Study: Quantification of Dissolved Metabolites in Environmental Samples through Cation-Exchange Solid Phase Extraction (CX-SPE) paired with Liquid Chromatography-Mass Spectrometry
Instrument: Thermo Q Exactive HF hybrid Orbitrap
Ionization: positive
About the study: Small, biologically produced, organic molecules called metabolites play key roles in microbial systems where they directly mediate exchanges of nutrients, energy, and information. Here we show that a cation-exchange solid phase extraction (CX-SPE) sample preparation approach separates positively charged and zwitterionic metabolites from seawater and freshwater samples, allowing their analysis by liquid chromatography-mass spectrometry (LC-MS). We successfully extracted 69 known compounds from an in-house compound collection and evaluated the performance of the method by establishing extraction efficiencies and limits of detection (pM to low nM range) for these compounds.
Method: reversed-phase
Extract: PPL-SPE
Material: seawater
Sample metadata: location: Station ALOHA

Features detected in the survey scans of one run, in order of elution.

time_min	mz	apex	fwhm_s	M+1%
0.66	444.666	3.9e5	1	-
0.66	520.600	3.6e5	2	-
0.66	632.567	3.5e5	3	-
0.66	522.598	3.5e5	2	-
0.66	622.536	3.5e5	1	-
0.66	430.757	3.4e5	4	-
0.66	326.823	3.0e5	2	-
0.66	426.763	3.0e5	3	-
0.66	331.814	2.9e5	1	-
0.66	407.748	2.9e5	2	-
0.66	241.903	2.7e5	2	-
0.66	400.749	2.7e5	6	-
0.66	194.842	2.5e5	1	-
0.66	538.643	5.7e5	3	-
0.66	318.792	5.2e5	2	-
0.66	333.811	5.1e5	2	-
0.66	279.847	5.0e5	2	-
0.66	474.693	5.0e5	3	-
0.66	654.560	4.9e5	2	-
0.66	364.725	4.9e5	2	-
0.66	335.808	4.4e5	2	-
0.66	250.840	4.2e5	2	-
0.66	396.755	4.1e5	6	-
0.66	486.718	4.1e5	4	-
0.66	293.827	4.1e5	2	-
0.66	630.568	3.9e5	1	-
0.66	298.777	3.6e5	2	-
0.66	710.521	3.6e5	4	-
0.66	436.706	3.2e5	2	-
0.66	598.598	3.2e5	3	-
0.66	532.651	3.2e5	1	-
0.67	422.682	3.8e5	2	-
0.67	714.471	3.2e5	2	-
0.67	580.581	3.2e5	2	-
0.67	662.504	3.2e5	2	-
0.67	486.632	5.4e5	2	-
0.67	320.770	5.3e5	3	-
0.67	658.510	5.2e5	2	-
0.67	389.721	4.8e5	2	-
0.67	660.507	4.5e5	2	-
0.67	830.432	4.0e5	2	-
0.67	399.707	3.9e5	2	-
0.67	826.438	3.9e5	2	-
0.67	398.708	3.7e5	2	-
0.67	661.519	3.5e5	1	-
0.67	876.365	3.3e5	2	-
0.68	655.528	5.2e5	2	-
0.68	602.549	5.2e5	2	-
0.68	202.856	4.8e5	2	-
0.68	654.530	4.7e5	2	-
0.68	760.448	4.7e5	2	-
0.68	718.465	4.7e5	2	-
0.68	828.436	4.6e5	2	-
0.68	598.555	4.4e5	2	-
0.68	278.101	4.2e5	4	-
0.68	438.685	3.8e5	2	-
0.68	878.362	3.4e5	2	-
0.68	400.705	3.3e5	2	-
0.68	832.429	3.3e5	2	-
0.68	822.400	3.1e5	2	-
0.68	880.359	2.9e5	2	-
0.68	758.451	2.8e5	2	-
0.68	516.666	2.7e5	5	-
0.68	856.373	2.7e5	2	-
0.68	763.513	5.5e5	2	-
0.68	648.524	5.4e5	2	-
0.68	678.503	5.4e5	2	-
0.68	334.747	5.2e5	2	-
0.68	112.896	5.1e5	2	-
0.68	728.478	5.0e5	1	-
0.68	738.460	5.0e5	2	-
0.68	510.621	4.7e5	2	-
0.68	716.468	4.6e5	2	-
0.68	740.457	4.4e5	2	-
0.68	767.507	4.2e5	2	-
0.68	653.531	4.1e5	1	-
0.68	794.422	4.0e5	1	-
0.68	452.662	3.9e5	2	-
0.68	762.445	3.6e5	2	-
0.68	614.557	3.6e5	1	-
0.68	514.669	3.4e5	5	-
0.68	276.789	3.2e5	1	-
0.68	154.880	2.9e5	2	-
0.68	742.454	2.9e5	1	-
0.68	179.933	2.7e5	1	-
0.68	351.989	2.7e5	2	-
0.68	342.790	2.3e5	5	-
0.69	592.561	5.6e5	2	-
0.69	650.521	5.4e5	2	-
0.69	684.496	5.3e5	1	-
0.69	502.633	5.2e5	2	-
0.69	708.479	5.1e5	2	-
0.69	660.533	5.0e5	2	-
0.69	496.643	5.0e5	2	-
0.69	590.565	5.0e5	3	-
0.69	568.580	4.6e5	2	-
0.69	420.682	4.6e5	2	-
0.69	652.517	4.6e5	2	-
0.69	844.394	3.9e5	1	-
0.69	362.724	3.5e5	2	-
0.69	538.597	3.5e5	2	-
0.69	480.640	3.4e5	2	-
0.69	654.514	3.3e5	2	-
0.69	458.708	3.2e5	5	-
0.69	454.714	3.2e5	4	-
0.69	572.628	3.2e5	3	-
0.69	98.920	2.9e5	2	-
0.69	594.558	5.4e5	2	-
0.69	302.768	5.2e5	2	-
0.69	790.474	5.0e5	2	-
0.69	672.560	5.0e5	2	-
0.69	554.646	5.0e5	3	-
0.69	562.634	4.9e5	2	-
0.69	620.592	4.8e5	2	-
0.69	792.471	4.6e5	2	-
0.69	734.512	4.6e5	2	-
0.69	678.551	4.3e5	2	-
0.69	730.518	4.0e5	2	-
0.69	240.814	3.8e5	2	-
0.69	794.468	3.8e5	1	-
0.69	298.773	3.7e5	2	-
0.69	736.510	3.6e5	2	-
0.69	514.658	3.4e5	2	-
0.69	574.614	3.3e5	1	-
0.69	612.604	3.0e5	2	-
0.69	244.809	2.8e5	2	-
0.69	850.429	2.7e5	1	-
0.70	570.666	5.7e5	1	-
0.70	340.782	5.6e5	2	-
0.70	280.826	5.0e5	2	-
0.70	224.865	4.9e5	3	-
0.70	456.700	4.6e5	2	-
0.70	338.785	4.6e5	2	-
0.70	628.625	4.5e5	1	-
0.70	328.802	4.2e5	3	-
0.70	150.932	4.0e5	3	-
0.70	742.544	3.9e5	1	-
0.70	400.738	3.7e5	2	-
0.70	516.655	3.6e5	2	-
0.70	171.099	3.6e5	3	-
0.70	396.744	3.5e5	2	-
0.70	458.697	3.3e5	2	-
0.70	252.841	3.3e5	1	-
0.70	193.131	3.3e5	5	-
0.70	342.779	2.8e5	1	-
0.70	504.675	2.8e5	2	-
0.70	250.843	2.8e5	1	-
0.70	446.717	2.7e5	1	-
0.70	544.677	2.5e5	1	-
0.70	262.916	5.7e5	1	-
0.70	250.051	4.8e5	5	-
0.70	512.707	4.5e5	1	-
0.70	282.823	4.2e5	3	-
0.70	278.893	3.9e5	1	-
0.70	232.908	3.7e5	1	-
0.70	348.825	3.7e5	2	-
0.70	326.823	3.1e5	2	-
0.70	406.784	2.7e5	2	-
0.70	202.874	1.5e5	3	-
0.71	290.866	5.3e5	3	-
0.71	196.961	3.6e5	4	-
0.71	408.781	2.8e5	2	-
0.71	268.864	2.4e5	1	-
0.71	203.053	2.4e5	2	-
0.71	245.079	1.6e5	2	-
0.71	122.081	3.9e5	3	-
0.71	104.107	3.4e5	3	-
0.71	107.967	2.0e5	2	-
0.71	495.060	1.8e5	2	-
0.71	238.853	1.7e5	2	-
0.72	456.711	4.8e5	6	-
0.72	437.101	2.0e5	3	-
0.72	252.801	1.6e5	2	-
0.72	542.594	1.5e5	1	-
0.72	551.022	1.5e5	2	-
0.72	630.587	1.4e5	1	-
0.72	632.584	1.3e5	2	-
0.72	486.632	1.2e5	2	-
0.72	192.881	1.2e5	3	-
0.72	289.833	1.0e5	2	-
0.72	397.020	9.8e4	1	-
0.73	376.142	3.9e5	3	-
0.73	166.916	2.9e5	3	-
0.73	124.087	2.8e5	5	-
0.73	168.966	2.6e5	3	-
0.73	493.063	2.5e5	3	-
0.73	209.583	2.4e5	2	-
0.73	176.128	1.8e5	3	-
0.73	291.830	1.5e5	2	-
0.73	296.812	1.3e5	2	-
0.73	284.832	1.2e5	2	-
0.73	178.865	1.2e5	2	-
0.73	252.837	1.1e5	2	-
0.73	214.943	1.1e5	5	-
0.73	576.622	9.4e4	2	-
0.73	122.071	4.5e5	2	-
0.73	136.022	4.4e5	8	-
0.73	180.895	3.5e5	5	-
0.73	278.901	2.5e5	3	-
0.73	148.061	2.3e5	2	-
0.73	375.038	2.2e5	2	-
0.73	336.859	2.2e5	3	-
0.73	426.677	1.7e5	2	-
0.73	396.815	1.4e5	2	-
0.73	162.112	1.3e5	3	-
0.73	115.076	1.3e5	24	-
0.73	284.850	1.2e5	3	-
0.73	230.085	1.2e5	11	-
0.73	328.828	9.5e4	2	-
0.73	274.122	8.6e4	2	-
0.73	208.859	8.5e4	2	-
0.74	217.068	5.0e5	5	-
0.74	119.069	4.9e5	10	-
0.74	251.940	3.2e5	3	-
0.74	268.872	2.7e5	4	-
0.74	364.811	1.5e5	2	-
0.74	270.869	1.4e5	2	-
0.74	391.284	1.4e5	12	-
0.74	254.987	1.3e5	5	-
0.74	247.079	1.2e5	3	-
0.74	246.955	1.1e5	5	-
0.74	444.745	1.1e5	2	-
0.74	338.857	1.0e5	2	-
0.74	126.983	1.0e5	3	-
0.74	210.856	9.3e4	4	-
0.74	185.942	9.1e4	2	-
0.74	179.074	8.6e4	3	-
0.74	386.786	8.2e4	2	-
0.74	228.924	3.3e5	4	-
0.74	91.055	2.8e5	9	-
0.74	306.852	2.2e5	3	-
0.74	267.918	1.5e5	5	-
0.74	175.913	1.4e5	5	-
0.74	160.018	1.3e5	6	-
0.74	111.010	1.2e5	7	-
0.74	139.112	1.1e5	11	-
0.74	183.965	1.1e5	4	-
0.74	372.190	1.1e5	3	-
0.74	244.902	1.0e5	5	-
0.74	119.086	8.9e4	10	-
0.74	123.079	7.8e4	1	-
0.74	130.065	7.7e4	9	-
0.74	256.984	7.6e4	4	-
0.75	173.030	2.6e5	11	-
0.75	204.123	2.3e5	3	-
0.75	226.891	1.4e5	4	-
0.75	159.006	1.2e5	9	-
0.75	244.958	1.1e5	5	-
0.75	186.185	9.9e4	9	-
0.75	153.091	7.9e4	9	-
0.75	203.074	7.5e4	2	-
0.75	284.870	2.0e5	3	-
0.75	262.888	1.7e5	3	-
0.75	229.958	1.5e5	6	-
0.75	98.985	1.2e5	2	-
0.75	137.060	8.7e4	3	-
0.75	99.056	8.3e4	2	-
0.76	122.060	2.3e5	5	-
0.76	245.936	1.7e5	9	-
0.76	170.096	1.3e5	10	-
0.76	125.096	1.3e5	10	-
0.76	139.143	1.2e5	3	-
0.76	180.380	1.2e5	5	-
0.76	115.948	1.1e5	4	-
0.76	111.081	1.1e5	10	-
0.76	181.646	1.0e5	4	-
0.76	184.043	8.3e4	5	-
0.76	289.089	7.3e4	3	-
0.76	100.937	2.3e5	4	-
0.76	142.052	2.2e5	6	-
0.76	144.102	2.2e5	8	-
0.76	165.988	2.2e5	5	-
0.76	239.095	1.8e5	5	-
0.76	140.070	1.1e5	9	-
0.76	333.116	1.0e5	6	-
0.76	142.086	9.9e4	6	-
0.76	174.076	9.6e4	1	-
0.76	157.122	8.3e4	9	-
0.76	152.042	7.7e4	3	-
0.76	228.105	7.2e4	2	-
0.76	289.139	6.9e4	2	-
0.76	98.060	6.7e4	2	-
0.77	192.123	4.0e5	6	-
0.77	206.139	2.6e5	6	-
0.77	95.044	2.1e5	6	-
0.77	349.111	1.5e5	6	-
0.77	245.063	1.3e5	4	-
0.77	94.547	1.1e5	8	-
0.77	163.001	1.1e5	4	-
0.77	363.126	9.0e4	6	-
0.77	108.081	8.6e4	8	-
0.77	159.560	8.5e4	9	-
0.77	179.064	8.2e4	9	-
0.77	219.134	8.2e4	8	-
0.77	303.069	7.7e4	2	-
0.77	317.085	7.5e4	2	-
0.77	155.107	7.2e4	3	-
0.77	231.098	6.9e4	2	-
0.77	209.965	6.5e4	3	-
0.77	361.016	2.3e5	2	-
0.77	142.007	1.5e5	6	-
0.77	305.084	1.4e5	4	-
0.77	347.095	6.9e4	3	-
0.78	199.029	4.4e5	9	-
0.78	102.022	1.9e5	9	-
0.78	118.035	1.8e5	10	-
0.78	319.100	1.6e5	5	-
0.78	161.006	1.6e5	5	-
0.78	188.563	1.4e5	8	-
0.78	228.084	1.4e5	5	-
0.78	112.007	1.4e5	7	-
0.78	159.055	1.3e5	10	-
0.78	323.091	1.3e5	8	-
0.78	133.968	1.2e5	4	-
0.78	235.957	1.1e5	3	-
0.78	165.013	7.7e4	1	-
0.78	225.087	7.4e4	3	-
0.78	255.098	7.0e4	3	-
0.78	171.035	4.6e5	8	-
0.78	127.073	3.6e5	3	-
0.78	156.984	3.1e5	4	-
0.78	233.959	2.5e5	5	-
0.78	136.994	2.2e5	3	-
0.78	102.536	2.0e5	10	-
0.78	208.039	1.7e5	10	-
0.78	101.026	1.5e5	9	-
0.78	115.958	1.5e5	3	-
0.78	315.095	1.4e5	3	-
0.78	260.936	1.2e5	5	-
0.78	185.023	1.2e5	10	-
0.78	215.993	1.1e5	4	-
0.78	158.981	1.1e5	4	-
0.78	99.980	1.0e5	6	-
0.78	172.019	1.0e5	6	-
0.78	354.089	9.8e4	5	-
0.78	198.001	9.6e4	5	-
0.78	162.007	9.3e4	9	-
0.78	141.091	9.1e4	9	-
0.78	270.964	8.5e4	6	-
0.78	137.998	8.5e4	5	-
0.78	163.003	7.3e4	3	-
0.78	106.992	7.2e4	8	-
0.78	101.071	6.5e4	3	-
0.79	136.001	2.3e5	6	-
0.79	99.532	1.7e5	8	-
0.79	231.971	1.4e5	2	-
0.79	191.054	1.3e5	3	-
0.79	111.021	1.2e5	7	-
0.79	144.982	1.1e5	10	-
0.79	151.112	9.8e4	9	-
0.79	110.522	9.6e4	8	-
0.79	195.027	8.6e4	2	-
0.79	267.955	8.4e4	2	-
0.79	237.920	7.2e4	2	-
0.79	287.074	7.1e4	2	-
0.79	112.018	7.1e4	4	-
0.79	193.131	6.8e4	6	-
0.79	172.956	5.4e5	11	-
0.79	122.547	2.1e5	7	-
0.79	174.953	2.0e5	10	-
0.79	168.016	1.7e5	11	-
0.79	229.068	1.3e5	6	-
0.79	126.990	1.2e5	9	-
0.79	147.031	1.1e5	9	-
0.79	198.011	8.9e4	8	-
0.79	245.100	8.0e4	6	-
0.80	122.019	3.0e5	11	-
0.80	142.004	2.0e5	168	-
0.80	108.045	9.1e4	9	-
0.80	243.084	8.2e4	7	-
0.80	303.105	7.1e4	2	-
0.80	273.095	6.6e4	4	-
0.80	231.084	5.5e5	5	12
0.80	454.978	1.5e5	2	-
0.80	131.930	1.3e5	10	-
0.80	516.969	1.2e5	2	-
0.80	174.995	1.1e5	8	-
0.80	393.036	9.9e4	2	-
0.80	220.154	9.4e4	4	-
0.80	185.092	8.9e4	6	-
0.80	393.137	8.0e4	4	-
0.80	211.108	7.0e4	3	-
0.81	217.535	5.4e5	3	16
0.81	208.529	4.8e5	3	-
0.81	171.084	4.7e5	2	-
0.81	153.074	4.6e5	2	-
0.81	494.987	2.6e5	3	-
0.81	261.095	2.3e5	6	-
0.81	171.063	2.0e5	5	-
0.81	149.940	1.9e5	11	-
0.81	230.041	1.7e5	2	-
0.81	374.040	1.7e5	2	-
0.81	219.084	1.6e5	6	-
0.81	416.052	1.6e5	3	-
0.81	448.961	1.2e5	2	-
0.81	180.575	1.1e5	5	-
0.81	432.984	1.1e5	2	-
0.81	437.008	1.0e5	3	-
0.81	239.034	9.6e4	9	-
0.81	232.526	9.6e4	3	-
